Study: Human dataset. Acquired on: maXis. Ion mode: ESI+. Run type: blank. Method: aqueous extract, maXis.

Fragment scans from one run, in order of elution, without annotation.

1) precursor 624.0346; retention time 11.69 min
331.9526 (3), 351.9584 (2), 393.9703 (4), 413.9746 (3), 455.9860 (4), 475.9920 (4), 477.9867 (7), 540.0054 (16), 541.0093 (2), 558.0147 (5), 622.0287 (100), 624.0304 (2)

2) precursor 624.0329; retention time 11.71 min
289.9411 (2), 393.9705 (5), 413.9758 (3), 415.9748 (2), 455.9886 (3), 475.9923 (3), 477.9868 (6), 540.0055 (16), 558.0150 (5), 622.0296 (100), 624.0333 (3)

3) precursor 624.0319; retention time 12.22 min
331.9526 (2), 393.9677 (4), 413.9746 (2), 415.9720 (3), 455.9853 (3), 475.9928 (3), 477.9876 (6), 540.0052 (14), 558.0148 (4), 622.0287 (100), 624.0322 (3)

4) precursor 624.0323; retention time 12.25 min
393.9698 (4), 413.9751 (3), 415.9724 (2), 455.9864 (3), 475.9927 (4), 477.9890 (5), 540.0050 (14), 541.0058 (2), 558.0150 (4), 622.0295 (100), 624.0310 (3)

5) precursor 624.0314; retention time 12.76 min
331.9530 (2), 393.9693 (3), 413.9749 (3), 455.9871 (3), 475.9924 (3), 477.9878 (5), 540.0045 (13), 558.0148 (5), 622.0283 (100), 624.0316 (3)

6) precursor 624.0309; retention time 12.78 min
331.9537 (3), 393.9684 (4), 413.9746 (3), 415.9714 (3), 455.9873 (2), 475.9925 (4), 477.9874 (4), 540.0045 (14), 558.0151 (4), 622.0283 (100), 624.0323 (3)

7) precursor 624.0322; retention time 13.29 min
393.9692 (4), 413.9750 (3), 415.9710 (2), 455.9853 (2), 475.9922 (3), 477.9872 (5), 540.0043 (14), 558.0152 (4), 622.0287 (100), 624.0309 (2)

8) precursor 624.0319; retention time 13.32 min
331.9528 (2), 393.9695 (4), 413.9744 (2), 415.9709 (3), 455.9863 (3), 475.9919 (3), 477.9877 (5), 540.0049 (13), 558.0161 (4), 622.0289 (100), 624.0322 (3)

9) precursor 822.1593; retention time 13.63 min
120.0804 (64), 129.1025 (100), 130.0643 (25), 136.0748 (34), 159.0915 (61), 170.0577 (16), 173.1285 (28), 177.0644 (18), 185.1607 (18), 187.1038 (17), 187.1239 (16), 202.1261 (17), 233.0903 (18), 234.1198 (18), 240.1357 (16), 355.1591 (17), 415.1952 (16), 582.3040 (15)

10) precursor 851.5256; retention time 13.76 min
110.0710 (30), 120.0808 (95), 129.1012 (52), 136.0742 (100), 159.0908 (19), 168.0678 (25), 185.1595 (21), 201.0994 (19), 201.1207 (41), 228.1330 (23), 258.1136 (23), 277.1190 (20), 298.1406 (20), 312.1496 (21), 452.2620 (21), 723.3690 (19), 739.0590 (19), 782.9120 (23)

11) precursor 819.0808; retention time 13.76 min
110.0705 (43), 120.0789 (56), 129.1036 (100), 136.0759 (61), 145.0949 (21), 159.1123 (31), 187.1076 (22), 187.1438 (30), 201.1225 (33), 202.1234 (21), 226.1190 (28), 229.1157 (32), 240.1345 (28), 258.1489 (23), 274.1237 (20), 299.1556 (22), 474.2198 (21), 666.8170 (29)

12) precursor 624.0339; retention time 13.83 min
331.9527 (3), 393.9694 (5), 413.9752 (2), 455.9863 (3), 475.9922 (4), 477.9879 (6), 540.0048 (15), 558.0158 (5), 622.0291 (100), 624.0303 (3)

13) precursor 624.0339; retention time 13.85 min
393.9699 (3), 413.9755 (3), 415.9710 (2), 455.9862 (3), 475.9923 (3), 477.9883 (5), 540.0043 (11), 558.0148 (4), 622.0287 (100), 624.0294 (2)

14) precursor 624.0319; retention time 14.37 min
331.9531 (3), 393.9703 (4), 413.9771 (3), 415.9716 (3), 455.9867 (2), 475.9918 (4), 477.9875 (7), 540.0054 (15), 541.0085 (3), 558.0137 (5), 622.0292 (100), 624.0298 (3)

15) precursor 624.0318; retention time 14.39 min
331.9504 (2), 393.9685 (4), 455.9858 (3), 475.9922 (3), 477.9878 (5), 540.0054 (13), 558.0149 (5), 622.0292 (100), 624.0339 (3)

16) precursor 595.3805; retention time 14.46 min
142.9527 (11), 158.9650 (8), 181.1196 (8), 255.0649 (8), 287.0614 (9), 290.9883 (8), 300.0676 (8), 337.0747 (9), 342.8730 (8), 359.2182 (8), 419.0553 (11), 428.0718 (10), 444.0816 (8), 461.2601 (9), 509.1071 (9), 509.3628 (8), 510.6781 (8), 595.3770 (100)

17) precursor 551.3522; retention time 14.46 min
136.0600 (11), 137.0611 (9), 169.9984 (8), 177.0497 (8), 184.8851 (13), 211.0774 (8), 229.1669 (9), 234.1952 (9), 238.9006 (8), 267.8176 (9), 277.8711 (8), 287.1524 (11), 325.2034 (8), 344.1956 (13), 371.1685 (10), 415.1256 (8), 530.1584 (8), 551.3561 (100)

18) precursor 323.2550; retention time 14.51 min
98.9628 (9), 105.0942 (14), 109.0951 (9), 111.1129 (11), 118.0457 (13), 149.0214 (100), 150.0256 (11), 160.9701 (9), 173.9975 (11), 177.1635 (10), 186.2218 (10), 192.8747 (9), 211.0255 (11), 220.8668 (15), 246.0475 (10), 247.2401 (9), 279.2281 (10), 321.2524 (9)

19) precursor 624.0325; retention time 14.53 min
289.9420 (2), 393.9691 (4), 413.9767 (2), 415.9716 (2), 455.9843 (3), 475.9910 (3), 477.9882 (4), 540.0042 (11), 558.0163 (4), 622.0284 (100), 624.0324 (3)

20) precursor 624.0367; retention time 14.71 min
331.9557 (3), 351.9607 (3), 393.9710 (5), 415.9736 (3), 455.9876 (3), 475.9970 (3), 477.9923 (6), 540.0071 (15), 541.0118 (2), 558.0184 (5), 622.0318 (100), 624.0361 (4)

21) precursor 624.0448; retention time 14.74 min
331.9596 (2), 393.9755 (3), 413.9847 (2), 415.9775 (2), 455.9955 (2), 476.0019 (3), 477.9985 (4), 540.0165 (11), 558.0267 (4), 622.0407 (100), 624.0425 (3)

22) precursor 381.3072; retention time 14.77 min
107.0873 (34), 116.0608 (52), 149.9666 (33), 159.0035 (35), 184.8977 (44), 190.0499 (36), 214.2570 (52), 215.2686 (37), 228.1125 (40), 231.7809 (40), 233.9711 (40), 235.1523 (36), 249.0194 (39), 253.0888 (34), 317.1442 (35), 338.3438 (34), 347.1565 (40), 381.3109 (100)

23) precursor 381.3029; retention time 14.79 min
95.0043 (31), 128.0317 (34), 128.9894 (32), 158.9678 (36), 159.9981 (39), 163.1515 (39), 184.0206 (34), 186.2195 (31), 193.8784 (37), 214.2558 (100), 215.1958 (32), 227.0480 (31), 271.1536 (35), 271.8185 (38), 273.0981 (37), 313.0819 (33), 335.1923 (40), 338.3444 (49)

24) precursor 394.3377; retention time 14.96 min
94.0618 (3), 134.0934 (19), 141.1307 (3), 150.0350 (4), 158.9910 (3), 160.9874 (3), 167.0305 (3), 245.0774 (4), 256.1472 (3), 276.1424 (3), 287.1944 (3), 322.2490 (6), 323.2546 (4), 335.0608 (3), 349.2173 (4), 349.3309 (3), 351.2543 (3), 394.3384 (100)

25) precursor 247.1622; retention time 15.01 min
118.9637 (7), 123.0724 (8), 124.0854 (100), 124.1133 (9), 125.0925 (8), 147.0703 (8), 148.0845 (34), 158.9754 (10), 160.9831 (10), 162.0973 (10), 165.1139 (9), 176.9654 (7), 187.0939 (9), 189.0458 (7), 189.1069 (13), 202.1293 (9), 208.1449 (10), 212.8747 (7)

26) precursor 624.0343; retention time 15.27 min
269.9386 (2), 331.9545 (2), 351.9575 (2), 393.9696 (4), 413.9770 (3), 415.9702 (3), 455.9872 (4), 475.9919 (3), 477.9884 (7), 540.0045 (13), 541.0129 (3), 558.0136 (7), 622.0302 (100), 624.0346 (3)

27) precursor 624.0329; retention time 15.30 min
289.9432 (2), 331.9522 (3), 393.9701 (4), 413.9770 (3), 415.9752 (2), 455.9876 (3), 475.9897 (6), 477.9903 (7), 540.0060 (14), 558.0140 (4), 622.0290 (100), 624.0406 (3)

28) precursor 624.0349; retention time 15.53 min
331.9521 (3), 351.9602 (2), 393.9704 (4), 413.9758 (3), 415.9697 (3), 455.9851 (4), 475.9918 (3), 477.9882 (4), 540.0059 (12), 558.0146 (6), 622.0292 (100), 624.0353 (3)

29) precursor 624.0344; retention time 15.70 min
289.9431 (2), 393.9685 (4), 413.9751 (3), 415.9733 (2), 455.9876 (3), 475.9926 (4), 477.9878 (6), 540.0043 (13), 558.0151 (5), 622.0285 (100)

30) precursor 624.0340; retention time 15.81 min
331.9532 (3), 393.9696 (3), 455.9867 (2), 475.9923 (4), 477.9880 (6), 540.0045 (15), 558.0149 (4), 622.0291 (100), 624.0316 (3)

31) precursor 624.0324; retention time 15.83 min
331.9525 (4), 393.9705 (4), 413.9756 (3), 415.9694 (3), 455.9873 (4), 475.9919 (4), 477.9893 (8), 540.0046 (16), 541.0071 (3), 558.0154 (6), 622.0294 (100), 624.0326 (3)

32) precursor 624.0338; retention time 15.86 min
331.9523 (2), 393.9694 (4), 413.9769 (3), 455.9859 (3), 475.9925 (4), 477.9879 (5), 540.0061 (14), 541.0078 (2), 558.0169 (6), 622.0291 (100), 624.0334 (3)

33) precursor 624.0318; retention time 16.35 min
393.9685 (3), 455.9878 (3), 475.9923 (2), 477.9882 (5), 540.0045 (12), 558.0158 (3), 622.0286 (100), 624.0333 (2)

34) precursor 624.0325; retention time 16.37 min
393.9691 (4), 413.9750 (2), 415.9711 (2), 455.9862 (3), 475.9914 (4), 477.9882 (5), 540.0049 (13), 558.0154 (4), 622.0284 (100), 624.0334 (3)

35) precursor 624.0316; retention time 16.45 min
393.9681 (3), 413.9760 (2), 415.9707 (2), 455.9863 (3), 475.9913 (4), 477.9888 (5), 540.0051 (12), 541.0084 (2), 558.0154 (4), 622.0289 (100), 624.0319 (3)

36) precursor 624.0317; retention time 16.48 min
393.9696 (4), 413.9749 (2), 415.9699 (3), 455.9855 (3), 475.9921 (3), 477.9876 (6), 540.0051 (12), 541.0077 (2), 558.0148 (4), 622.0291 (100), 624.0328 (2)

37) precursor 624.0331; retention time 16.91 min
393.9685 (4), 413.9751 (2), 415.9716 (2), 455.9857 (2), 475.9919 (3), 477.9880 (6), 540.0037 (12), 541.0059 (2), 558.0151 (4), 622.0287 (100), 624.0327 (2)

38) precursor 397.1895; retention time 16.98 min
97.9693 (13), 113.9627 (25), 115.9595 (100), 116.9586 (14), 133.9686 (26), 138.9921 (13), 144.9989 (13), 187.0009 (14), 192.8661 (19), 222.0073 (13), 242.8459 (14), 290.9369 (16), 291.8463 (13), 298.9593 (14), 311.9502 (13), 313.2138 (13), 317.9666 (13), 331.2132 (14)

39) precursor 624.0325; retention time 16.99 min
331.9528 (2), 393.9702 (3), 455.9853 (3), 475.9923 (3), 477.9888 (4), 540.0045 (10), 558.0141 (4), 622.0291 (100), 624.0333 (3)

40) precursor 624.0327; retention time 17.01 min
331.9532 (2), 393.9696 (4), 455.9852 (3), 475.9923 (4), 477.9886 (5), 540.0047 (13), 558.0143 (4), 622.0283 (100), 624.0320 (2)

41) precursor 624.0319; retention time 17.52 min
331.9530 (2), 393.9695 (3), 415.9701 (2), 455.9865 (3), 475.9926 (3), 477.9885 (5), 540.0047 (13), 558.0147 (4), 622.0287 (100), 624.0298 (2)

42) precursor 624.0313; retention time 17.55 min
393.9691 (3), 413.9752 (3), 455.9866 (3), 475.9915 (3), 477.9875 (5), 540.0049 (13), 558.0143 (4), 622.0292 (100), 624.0314 (2)

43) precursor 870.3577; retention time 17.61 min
103.0520 (29), 110.0712 (25), 120.0801 (94), 129.1013 (100), 159.0928 (66), 167.1196 (35), 173.1294 (27), 185.1641 (27), 215.1339 (25), 231.1068 (25), 241.1281 (27), 257.1090 (25), 277.1548 (25), 284.0883 (30), 314.1573 (25), 355.1566 (25), 541.3289 (27), 815.3630 (25)

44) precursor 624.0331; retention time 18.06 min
331.9524 (4), 393.9704 (4), 413.9760 (2), 415.9717 (2), 455.9890 (3), 475.9941 (4), 477.9887 (7), 540.0045 (16), 541.0079 (3), 558.0154 (5), 622.0292 (100), 624.0341 (3)

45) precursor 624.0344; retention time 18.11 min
331.9521 (2), 393.9691 (3), 415.9712 (2), 455.9877 (3), 475.9919 (3), 477.9879 (6), 540.0048 (13), 558.0139 (5), 622.0293 (100), 624.0298 (3)

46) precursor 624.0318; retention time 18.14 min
289.9410 (2), 331.9530 (3), 393.9681 (5), 413.9750 (3), 415.9725 (2), 455.9862 (3), 475.9906 (5), 477.9880 (6), 540.0048 (13), 541.0066 (2), 558.0148 (5), 622.0289 (100), 624.0336 (3)

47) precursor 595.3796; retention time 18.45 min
126.1361 (11), 154.9791 (10), 155.0682 (11), 170.9925 (11), 176.1515 (8), 200.9044 (9), 201.0228 (9), 234.9688 (9), 247.1056 (9), 282.1586 (9), 313.1758 (11), 378.1248 (10), 390.8544 (9), 398.2101 (9), 419.1773 (10), 424.7756 (9), 473.9748 (9), 595.3797 (100)

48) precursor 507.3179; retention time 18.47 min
142.0604 (14), 149.0245 (12), 156.0727 (11), 171.0598 (9), 198.0402 (9), 241.0828 (12), 261.1087 (12), 312.0207 (11), 318.1070 (9), 319.1750 (9), 327.8701 (9), 329.2646 (11), 334.1375 (12), 338.2340 (9), 370.2397 (9), 373.2637 (9), 451.2560 (10), 507.3200 (100)

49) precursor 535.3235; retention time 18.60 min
158.9612 (11), 183.0562 (10), 208.0213 (11), 218.9262 (10), 220.9780 (11), 249.1438 (14), 260.9749 (12), 301.1461 (11), 301.2151 (12), 304.1269 (11), 311.8047 (11), 321.0190 (13), 348.0304 (11), 380.8391 (14), 392.0065 (11), 409.2051 (10), 461.0763 (11), 535.3214 (100)

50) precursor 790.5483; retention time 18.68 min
127.1477 (10), 165.2020 (7), 190.9142 (8), 247.2366 (10), 260.0431 (8), 265.2461 (7), 267.2664 (11), 339.2838 (8), 341.3048 (10), 352.2751 (23), 427.7493 (7), 467.2242 (7), 603.5282 (10), 604.5253 (9), 605.5429 (100), 605.6412 (7), 606.5460 (22), 607.5475 (27)

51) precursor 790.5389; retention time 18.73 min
96.0904 (6), 109.0971 (8), 265.2892 (6), 267.2627 (11), 339.2825 (12), 340.2838 (7), 352.2730 (17), 353.2837 (6), 354.2888 (8), 374.2446 (6), 435.4337 (6), 603.5112 (11), 604.5232 (6), 605.4724 (7), 605.5328 (100), 606.5360 (34), 607.5433 (22), 608.5497 (9)

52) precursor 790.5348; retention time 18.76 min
97.0981 (11), 109.0969 (12), 123.1149 (9), 135.1154 (11), 184.0698 (15), 244.8444 (8), 265.2466 (26), 267.2596 (10), 339.2776 (16), 341.2903 (25), 352.2684 (16), 353.2775 (14), 406.3195 (9), 603.5182 (23), 605.5334 (100), 605.7248 (10), 606.5323 (65), 607.5377 (14)

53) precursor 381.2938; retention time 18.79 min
108.0895 (40), 127.0790 (50), 133.0957 (43), 149.0253 (39), 149.1370 (40), 182.1871 (45), 186.2285 (41), 196.0386 (68), 212.2353 (63), 214.2520 (100), 221.2306 (40), 242.2865 (48), 247.1661 (48), 315.1388 (46), 339.2359 (43), 340.3608 (52), 345.2336 (51), 379.1777 (40)

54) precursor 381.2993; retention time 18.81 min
91.0503 (38), 126.1058 (40), 130.0833 (27), 135.0796 (32), 135.1235 (40), 151.1438 (31), 182.0558 (34), 187.1250 (29), 189.0114 (34), 191.0995 (26), 205.1658 (30), 214.2566 (58), 272.2193 (27), 282.2876 (26), 288.2097 (31), 303.3134 (31), 339.2595 (26), 381.2985 (100)

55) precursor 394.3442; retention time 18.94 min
99.9633 (11), 100.0845 (11), 134.1002 (15), 176.9877 (15), 183.0400 (12), 184.8875 (18), 184.9818 (11), 185.0132 (12), 189.0097 (12), 191.1051 (11), 203.1379 (12), 206.1607 (12), 230.9261 (13), 321.1631 (11), 323.2567 (11), 352.9666 (13), 353.2131 (12), 394.3413 (100)

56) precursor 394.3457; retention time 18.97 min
106.0664 (5), 134.0950 (19), 135.0948 (4), 156.9801 (3), 165.1328 (3), 170.9978 (3), 171.1174 (3), 176.0224 (3), 185.8885 (3), 230.1233 (3), 268.1202 (3), 273.1825 (3), 304.2451 (3), 323.2579 (4), 339.1949 (3), 353.8435 (3), 386.8642 (3), 394.3463 (100)

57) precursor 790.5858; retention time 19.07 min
123.1225 (9), 141.1713 (12), 151.1522 (9), 184.0770 (11), 265.2597 (19), 267.2695 (16), 284.8273 (9), 329.2531 (9), 339.2975 (16), 341.3148 (17), 352.2956 (15), 371.2200 (9), 603.5589 (14), 604.5557 (17), 605.5692 (100), 606.5727 (91), 607.5873 (27), 608.5909 (13)

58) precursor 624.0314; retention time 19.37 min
331.9523 (3), 393.9690 (4), 413.9787 (4), 415.9717 (3), 455.9887 (4), 457.9803 (2), 475.9921 (4), 477.9892 (7), 540.0043 (18), 541.0093 (2), 558.0151 (5), 622.0287 (100), 624.0354 (3)

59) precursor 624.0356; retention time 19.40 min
331.9538 (3), 393.9689 (3), 413.9744 (2), 415.9718 (3), 455.9875 (4), 475.9939 (3), 477.9889 (7), 540.0045 (14), 558.0147 (4), 622.0283 (100), 622.1236 (3), 624.0321 (3)

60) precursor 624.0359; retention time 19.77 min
331.9528 (2), 393.9686 (4), 413.9764 (3), 415.9730 (2), 455.9847 (4), 475.9921 (4), 477.9901 (6), 540.0059 (16), 541.0082 (2), 558.0151 (5), 622.0300 (100), 624.0341 (3)

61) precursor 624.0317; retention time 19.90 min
393.9685 (4), 455.9873 (4), 475.9923 (4), 477.9893 (6), 540.0053 (13), 558.0151 (4), 622.0291 (100), 624.0318 (2)

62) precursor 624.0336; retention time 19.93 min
289.9437 (2), 331.9539 (2), 351.9587 (2), 393.9689 (4), 413.9742 (3), 415.9727 (3), 455.9865 (3), 457.9829 (2), 475.9921 (4), 477.9877 (6), 540.0054 (16), 541.0075 (2), 558.0154 (6), 622.0287 (100), 624.0317 (3)
